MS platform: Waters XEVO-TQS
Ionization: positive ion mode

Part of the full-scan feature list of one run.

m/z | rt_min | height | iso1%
540.414 | 7.56 | 1.1e8 | -
145.213 | 7.87 | 1.3e8 | -
145.277 | 7.87 | 1.3e8 | -
144.509 | 7.87 | 1.3e8 | -
361.395 | 7.90 | 1.3e8 | -
359.538 | 7.90 | 1.3e8 | -
252.092 | 7.97 | 1.3e8 | -
251.964 | 7.97 | 1.3e8 | -
251.900 | 7.97 | 1.3e8 | -
251.835 | 7.97 | 1.3e8 | -
251.771 | 8.00 | 1.3e8 | -
251.707 | 8.00 | 1.3e8 | -
251.643 | 8.00 | 1.3e8 | -
251.579 | 8.00 | 1.3e8 | -
359.986 | 8.04 | 1.3e8 | -
359.858 | 8.04 | 1.3e8 | -
360.050 | 8.07 | 1.3e8 | -
359.922 | 8.07 | 1.3e8 | -
359.666 | 8.07 | 1.3e8 | -
359.602 | 8.07 | 1.3e8 | -
361.459 | 8.07 | 1.3e8 | -
359.730 | 8.11 | 1.3e8 | -
252.028 | 8.14 | 1.3e8 | -
360.114 | 8.14 | 1.3e8 | -
254.077 | 8.14 | 1.0e8 | -
254.013 | 8.17 | 1.1e8 | -
146.878 | 8.21 | 1.3e8 | -
146.814 | 8.21 | 1.3e8 | -
359.794 | 8.24 | 1.3e8 | -
147.006 | 8.24 | 1.3e8 | -
361.523 | 8.24 | 1.3e8 | -
362.931 | 8.24 | 1.3e8 | -
362.995 | 8.24 | 1.3e8 | -
361.715 | 8.24 | 1.3e8 | -
362.803 | 8.24 | 1.3e8 | -
147.134 | 8.28 | 1.3e8 | -
146.942 | 8.28 | 1.3e8 | -
146.750 | 8.28 | 1.3e8 | -
361.843 | 8.28 | 1.3e8 | -
362.867 | 8.28 | 1.3e8 | -
363.059 | 8.28 | 1.3e8 | -
362.035 | 8.28 | 1.3e8 | -
362.611 | 8.28 | 1.2e8 | -
363.251 | 8.28 | 1.1e8 | -
144.445 | 8.31 | 1.3e8 | -
147.070 | 8.31 | 1.3e8 | -
146.622 | 8.31 | 1.3e8 | -
146.686 | 8.31 | 1.3e8 | -
513.459 | 8.31 | 1.3e8 | -
513.395 | 8.31 | 1.3e8 | -
513.587 | 8.31 | 1.3e8 | -
535.484 | 8.31 | 1.3e8 | -
535.420 | 8.31 | 1.3e8 | -
535.356 | 8.31 | 1.3e8 | -
535.292 | 8.31 | 1.3e8 | -
535.228 | 8.31 | 1.3e8 | -
535.164 | 8.31 | 1.3e8 | -
535.868 | 8.31 | 1.3e8 | -
535.804 | 8.31 | 1.3e8 | -
535.740 | 8.31 | 1.3e8 | -
535.612 | 8.31 | 1.3e8 | -
535.548 | 8.31 | 1.3e8 | -
535.676 | 8.31 | 1.3e8 | -
358.385 | 8.31 | 1.3e8 | -
360.370 | 8.34 | 1.3e8 | -
146.558 | 8.34 | 1.3e8 | -
147.198 | 8.34 | 1.3e8 | -
491.499 | 8.34 | 1.3e8 | -
491.435 | 8.34 | 1.3e8 | -
491.307 | 8.34 | 1.3e8 | -
360.306 | 8.34 | 1.3e8 | -
362.739 | 8.34 | 1.3e8 | -
362.675 | 8.34 | 1.2e8 | -
469.474 | 8.34 | 1.2e8 | -
469.410 | 8.34 | 1.2e8 | -
832.353 | 8.34 | 1.2e8 | -
469.538 | 8.34 | 1.1e8 | -
469.346 | 8.34 | 1.1e8 | -
362.547 | 8.34 | 1.1e8 | -
469.282 | 8.34 | 1.1e8 | -
362.483 | 8.34 | 1.0e8 | -
744.581 | 8.38 | 1.3e8 | -
744.517 | 8.38 | 1.3e8 | -
744.197 | 8.38 | 1.3e8 | -
744.453 | 8.38 | 1.3e8 | -
744.389 | 8.38 | 1.3e8 | -
744.325 | 8.38 | 1.3e8 | -
744.261 | 8.38 | 1.3e8 | -
788.499 | 8.38 | 1.3e8 | -
788.435 | 8.38 | 1.3e8 | -
360.178 | 8.38 | 1.3e8 | -
788.371 | 8.38 | 1.3e8 | -
788.627 | 8.38 | 1.3e8 | -
788.563 | 8.38 | 1.3e8 | -
361.523 | 8.38 | 1.3e8 | -
788.307 | 8.38 | 1.3e8 | -
700.406 | 8.38 | 1.3e8 | -
744.133 | 8.38 | 1.3e8 | -
700.470 | 8.38 | 1.3e8 | -
700.534 | 8.38 | 1.3e8 | -
